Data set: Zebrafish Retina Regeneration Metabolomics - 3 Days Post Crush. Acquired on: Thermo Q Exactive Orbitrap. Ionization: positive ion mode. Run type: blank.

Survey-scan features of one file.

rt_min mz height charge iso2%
0.73 330.008 3.0e4 - -
0.74 130.123 4.1e4 - -
0.74 199.133 4.0e4 - -
0.74 194.190 3.8e4 - -
0.74 187.133 3.4e4 - -
0.74 180.175 3.4e4 - -
0.74 108.045 2.8e4 - -
0.76 74.069 6.0e4 - -
0.76 157.142 3.3e4 - -
0.76 306.300 3.2e4 - -
0.76 328.011 3.1e4 - -
0.78 90.064 3.7e4 - -
0.78 150.091 3.2e4 - -
0.80 187.096 5.5e4 - -
0.80 199.101 4.7e4 - -
0.80 85.065 4.5e4 - -
0.80 144.102 4.2e4 - -
0.81 224.149 4.3e4 - -
0.83 313.097 6.0e4 - -
0.83 212.164 5.5e4 - -
0.83 235.205 5.2e4 - -
0.85 165.127 3.9e4 - -
0.85 236.172 3.7e4 - -
0.85 168.065 3.2e4 - -
0.85 207.123 3.0e4 - -
0.85 614.483 2.9e4 - -
0.87 120.056 4.1e4 - -
0.87 183.080 3.8e4 - -
0.87 121.065 3.5e4 - -
0.87 254.211 3.2e4 - -
0.88 225.109 5.7e4 - -
0.88 190.902 3.7e4 - -
0.88 72.081 3.7e4 - -
0.88 212.100 3.6e4 - -
0.88 371.315 3.2e4 - -
0.90 138.091 3.0e4 - -
0.92 129.055 5.0e4 - -
0.92 219.114 4.3e4 - -
0.92 330.008 3.7e4 - -
0.92 217.158 3.6e4 - -
0.92 204.138 3.5e4 - -
0.94 215.164 3.6e4 - -
0.94 227.127 3.1e4 - -
0.95 269.174 3.9e4 - -
0.95 285.952 3.9e4 - -
0.99 88.040 5.1e4 - -
0.99 172.106 3.3e4 - -
0.99 178.122 3.2e4 - -
1.00 156.102 5.0e4 - -
1.00 297.239 4.7e4 - -
1.00 198.221 4.0e4 - -
1.00 184.073 3.7e4 - -
1.00 186.981 3.1e4 - -
1.00 206.190 3.1e4 - -
1.00 174.992 3.0e4 - -
1.02 157.142 4.3e4 - -
1.02 256.299 4.0e4 - -
1.02 264.253 3.2e4 - -
1.04 333.334 4.8e4 - -
1.04 173.117 3.9e4 - -
1.04 85.051 3.6e4 - -
1.04 210.133 3.6e4 - -
1.04 179.143 3.5e4 - -
1.04 289.293 3.3e4 - -
1.04 345.062 3.2e4 - -
1.04 298.082 3.1e4 - -
1.06 162.058 3.7e4 - -
1.06 213.148 3.6e4 - -
1.07 334.303 3.3e4 - -
1.07 77.039 2.9e4 - -
1.09 130.056 4.1e4 - -
1.09 239.200 3.3e4 - -
1.09 126.111 2.8e4 - -
1.11 468.389 4.6e4 - -
1.11 550.216 2.9e4 - -
1.13 371.162 4.4e4 - -
1.13 345.180 3.1e4 - -
1.13 299.258 2.8e4 - -
1.14 285.952 3.8e4 - -
1.14 227.164 3.6e4 - -
1.14 213.148 3.6e4 - -
1.14 176.126 3.6e4 - -
1.14 199.101 3.3e4 - -
1.14 244.227 3.3e4 - -
1.14 116.053 3.0e4 - -
1.16 198.160 4.3e4 - -
1.16 199.133 3.3e4 - -
1.18 131.070 4.0e4 - -
1.18 240.131 3.9e4 - -
1.20 98.072 3.8e4 - -
1.20 106.065 3.5e4 - -
1.20 179.143 3.4e4 - -
1.21 150.091 3.1e4 - -
1.21 137.060 2.6e4 - -
1.23 323.080 4.0e4 - -
1.23 206.121 3.5e4 - -
1.23 254.211 3.5e4 - -
1.25 170.154 3.4e4 - -
1.25 180.174 3.4e4 - -
1.27 108.045 3.2e4 - -
1.27 136.073 3.0e4 - -
1.27 81.045 2.9e4 - -
1.30 327.201 3.7e4 - -
1.30 178.122 3.4e4 - -
1.32 99.044 3.1e4 - -
1.32 271.226 2.8e4 - -
1.34 213.148 4.3e4 - -
1.34 217.102 4.0e4 - -
1.34 74.069 3.5e4 - -
1.35 87.056 4.0e4 - -
1.35 323.080 3.2e4 - -
1.37 388.253 5.6e4 - -
1.37 238.216 4.5e4 - -
1.37 251.164 4.3e4 - -
1.37 252.188 3.3e4 - -
1.37 126.111 3.2e4 - -
1.39 121.029 4.0e4 - -
1.39 371.315 3.8e4 - -
1.39 338.230 3.3e4 - -
1.39 217.112 3.2e4 - -
1.39 289.293 3.2e4 - -
1.39 556.441 3.0e4 - -
1.39 150.091 2.9e4 - -
1.41 174.084 4.3e4 - -
1.41 196.169 4.1e4 - -
1.41 168.065 4.0e4 - -
1.41 145.133 3.0e4 - -
1.42 512.415 3.6e4 - -
1.42 129.055 3.5e4 - -
1.42 210.979 3.4e4 - -
1.42 244.227 3.1e4 - -
1.42 211.133 3.1e4 - -
1.42 285.298 3.1e4 - -
1.48 240.131 3.4e4 - -
1.48 318.263 3.3e4 - -
1.48 269.247 3.1e4 - -
1.48 240.232 2.8e4 - -
1.49 157.142 3.3e4 - -
1.51 190.902 4.2e4 - -
1.51 264.253 3.5e4 - -
1.51 183.174 3.4e4 - -
1.51 121.065 3.3e4 - -
1.51 285.952 3.2e4 - -
1.51 187.096 2.9e4 - -
1.51 107.049 2.8e4 - -
1.53 122.104 4.0e4 - -
1.53 183.080 3.3e4 - -
1.55 195.110 3.6e4 - -
1.55 550.216 3.3e4 - -
1.58 217.112 3.8e4 - -
1.58 210.979 3.7e4 - -
1.58 82.066 2.7e4 - -
1.60 122.083 5.5e4 - -
1.60 165.127 4.4e4 - -
1.60 388.253 3.7e4 - -
1.62 122.110 4.4e4 - -
1.62 271.226 3.6e4 - -
1.62 204.138 3.4e4 - -
1.62 136.074 3.1e4 - -
1.62 251.200 2.9e4 - -
1.63 114.055 4.7e4 - -
1.63 122.110 4.6e4 - -
1.63 393.290 4.1e4 - -
1.63 157.170 3.1e4 - -
1.65 122.060 5.3e4 - -
1.65 137.096 5.2e4 - -
1.65 163.123 4.1e4 - -
1.65 109.065 3.9e4 - -
1.65 328.011 3.6e4 - -
1.65 238.216 3.4e4 - -
1.65 206.121 3.3e4 - -
1.65 180.174 3.0e4 - -
1.65 227.163 2.8e4 - -
1.65 207.123 2.8e4 - -
1.65 97.040 2.7e4 - -
1.65 332.279 2.7e4 - -
1.67 173.117 4.1e4 - -
1.67 212.100 3.9e4 - -
1.67 179.143 3.0e4 - -
1.69 239.200 3.9e4 - -
1.69 302.269 3.4e4 - -
1.69 138.102 3.4e4 - -
1.69 298.082 2.7e4 - -
1.69 113.964 2.5e4 - -
1.70 663.453 3.8e4 - -
1.70 224.149 3.8e4 - -
1.70 244.227 3.5e4 - -
1.72 214.188 3.6e4 - -
1.74 198.160 3.6e4 - -
1.74 269.174 2.9e4 - -
1.77 165.925 5.4e4 - -
1.77 217.112 4.7e4 - -
1.77 205.159 3.6e4 - -
1.77 213.148 3.5e4 - -
1.77 116.053 3.1e4 - -
1.79 194.190 3.7e4 - -
1.79 212.164 3.1e4 - -
1.79 289.293 3.1e4 - -
1.79 371.315 3.1e4 - -
1.79 96.922 2.8e4 - -
1.83 125.084 3.5e4 - -
1.83 227.164 3.0e4 - -
1.84 252.188 3.8e4 - -
1.84 106.065 3.6e4 - -
1.84 143.070 2.7e4 - -
1.84 211.133 2.7e4 - -
1.84 241.179 2.6e4 - -
1.86 200.164 3.8e4 - -
1.86 107.049 3.1e4 - -
1.86 82.066 2.6e4 - -
1.89 180.174 3.7e4 - -
1.89 77.039 3.1e4 - -
1.89 224.149 3.0e4 - -
1.91 184.073 3.1e4 - -
1.91 306.272 3.1e4 - -
1.91 115.123 2.7e4 - -
1.93 178.122 3.9e4 - -
1.93 109.065 3.3e4 - -
1.95 282.279 4.4e4 - -
1.95 142.086 3.5e4 - -
1.95 393.290 3.2e4 - -
1.95 285.298 2.6e4 - -
1.96 185.117 5.8e4 - -
1.96 179.064 4.9e4 - -
1.96 334.303 4.0e4 - -
1.96 196.169 3.0e4 - -
1.96 222.185 2.8e4 - -
1.98 120.056 4.8e4 - -
1.98 330.008 4.2e4 - -
1.98 200.201 3.8e4 - -
1.98 550.216 3.2e4 - -
2.00 157.142 3.3e4 - -
2.00 338.230 2.9e4 - -
2.02 254.211 5.2e4 - -
2.02 219.114 3.7e4 - -
2.02 238.216 3.5e4 - -
2.03 171.063 5.3e4 - -
2.03 436.253 3.2e4 - -
2.05 282.191 5.3e4 - -
2.05 240.131 4.3e4 - -
2.05 129.102 3.5e4 - -
2.05 240.232 3.5e4 - -
2.05 213.148 3.3e4 - -
2.07 122.110 6.1e4 - -
2.07 183.080 4.3e4 - -
2.07 199.988 2.7e4 - -
2.09 406.329 4.2e4 - -
2.09 272.185 3.8e4 - -
2.09 156.102 3.8e4 - -
2.09 205.158 3.2e4 - -
2.09 103.039 3.2e4 - -
2.09 151.075 2.8e4 - -
2.10 210.979 4.3e4 - -
2.10 125.084 3.6e4 - -
2.10 214.188 3.4e4 - -
2.10 614.483 3.1e4 - -
2.12 90.064 3.0e4 - -
2.12 298.082 2.8e4 - -
2.14 251.200 3.3e4 - -
2.14 108.045 2.8e4 - -
2.14 143.070 2.6e4 - -
2.16 163.123 5.3e4 - -
2.16 264.253 3.8e4 - -
2.16 345.180 3.8e4 - -
2.16 150.091 2.9e4 - -
2.17 72.081 3.6e4 - -
2.17 212.100 3.1e4 - -
2.17 129.110 2.4e4 - -
2.19 106.065 3.4e4 - -
2.19 297.240 3.1e4 - -
2.19 187.096 3.1e4 - -
2.19 217.158 3.1e4 - -
2.21 224.149 3.3e4 - -
2.23 137.096 4.1e4 - -
2.23 251.164 3.7e4 - -
2.23 269.174 3.4e4 - -
2.23 173.117 2.8e4 - -
2.24 152.016 4.5e4 - -
2.24 178.122 4.0e4 - -
2.24 244.190 4.0e4 - -
2.24 176.126 3.4e4 - -
2.24 537.164 3.3e4 - -
2.24 77.039 3.1e4 - -
2.24 141.164 3.1e4 - -
2.28 272.185 3.8e4 - -
2.28 200.201 3.4e4 - -
2.28 236.172 3.4e4 - -
2.28 394.346 2.7e4 - -
2.28 116.096 2.5e4 - -
2.30 212.164 3.1e4 - -
2.30 151.075 2.7e4 - -
2.31 254.183 4.2e4 - -
2.31 204.138 4.1e4 - -
2.33 182.154 4.7e4 - -
2.33 210.133 4.5e4 - -
2.33 131.070 3.3e4 - -
2.33 330.263 3.1e4 - -
2.35 357.146 4.8e4 - -
2.35 191.128 4.1e4 - -
2.37 225.196 4.4e4 - -
2.37 271.226 3.6e4 - -
2.37 199.988 3.4e4 - -
2.37 252.188 3.1e4 - -
2.38 426.324 4.6e4 - -
2.38 122.106 4.0e4 - -
2.38 238.216 2.9e4 - -
2.40 123.044 3.0e4 - -
2.42 183.174 3.7e4 - -
2.42 291.253 3.6e4 - -
2.42 512.415 3.3e4 - -
2.42 318.938 2.9e4 - -
2.44 195.110 3.5e4 - -
2.44 206.190 3.0e4 - -
2.45 214.188 3.7e4 - -
2.47 172.097 4.0e4 - -
2.49 122.060 4.4e4 - -
2.49 272.185 4.0e4 - -
2.49 174.992 3.7e4 - -
2.49 200.164 3.5e4 - -
2.49 201.123 3.1e4 - -
2.49 188.007 3.1e4 - -
2.51 213.148 3.8e4 - -
2.51 206.121 3.7e4 - -
2.51 120.081 3.4e4 - -
2.52 448.337 5.1e4 - -
2.52 371.315 2.8e4 - -
2.54 139.049 5.1e4 - -
2.54 297.240 3.6e4 - -
2.54 131.070 3.6e4 - -
2.54 97.040 3.3e4 - -
2.56 158.117 4.0e4 - -
2.56 77.039 3.5e4 - -
2.58 115.088 3.9e4 - -
2.58 227.164 3.8e4 - -
2.58 293.195 3.5e4 - -
2.58 264.253 3.5e4 - -
2.61 441.329 3.6e4 - -
2.61 240.152 3.5e4 - -
2.65 570.457 4.4e4 - -
2.65 177.127 3.4e4 - -
2.65 269.174 3.4e4 - -
2.65 99.044 3.2e4 - -
2.66 98.072 5.1e4 - -
2.66 106.065 4.2e4 - -
2.66 238.216 4.2e4 - -
2.66 115.123 3.8e4 - -
2.66 225.148 3.1e4 - -
2.68 334.303 3.6e4 - -
2.68 74.069 3.1e4 - -
2.70 72.081 3.8e4 - -
2.70 174.992 3.6e4 - -
2.70 125.071 2.8e4 - -
2.73 388.253 4.7e4 - -
2.73 214.253 4.6e4 - -
2.73 191.128 3.6e4 - -
2.73 211.133 2.9e4 - -
2.75 212.100 4.2e4 - -
2.75 271.226 3.6e4 - -
2.75 297.240 3.5e4 - -
2.77 194.190 4.4e4 - -
2.77 383.443 4.0e4 - -
2.77 217.102 3.9e4 - -
2.77 252.188 3.3e4 - -
2.77 240.152 3.2e4 - -
2.78 97.065 4.8e4 - -
2.78 115.087 4.7e4 - -
2.78 371.315 3.2e4 - -
2.80 180.174 4.5e4 - -
2.80 144.102 3.8e4 - -
2.80 214.188 3.5e4 - -
2.82 251.200 3.8e4 - -
2.82 187.133 3.5e4 - -
2.82 150.125 3.1e4 - -
2.84 168.065 5.3e4 - -
2.84 424.363 4.4e4 - -
2.84 186.222 3.4e4 - -
2.84 227.164 3.2e4 - -
2.85 213.148 4.6e4 - -
2.85 236.172 4.5e4 - -
2.85 177.112 4.3e4 - -
2.85 109.065 4.3e4 - -
2.85 272.185 4.0e4 - -
2.85 345.062 3.8e4 - -
2.85 137.060 3.3e4 - -
2.85 124.076 3.2e4 - -
2.87 268.104 5.3e4 - -
2.87 126.128 5.2e4 - -
2.87 170.154 4.1e4 - -
2.87 122.084 4.1e4 - -
2.87 244.227 3.9e4 - -
2.87 196.169 3.0e4 - -
2.89 152.016 4.1e4 - -
2.89 165.127 3.8e4 - -
2.89 99.044 3.6e4 - -
2.91 256.299 5.5e4 - -
2.91 129.055 4.9e4 - -
2.91 210.133 3.2e4 - -
2.92 140.962 4.7e4 - -
2.92 323.080 4.7e4 - -
2.92 286.310 3.7e4 - -
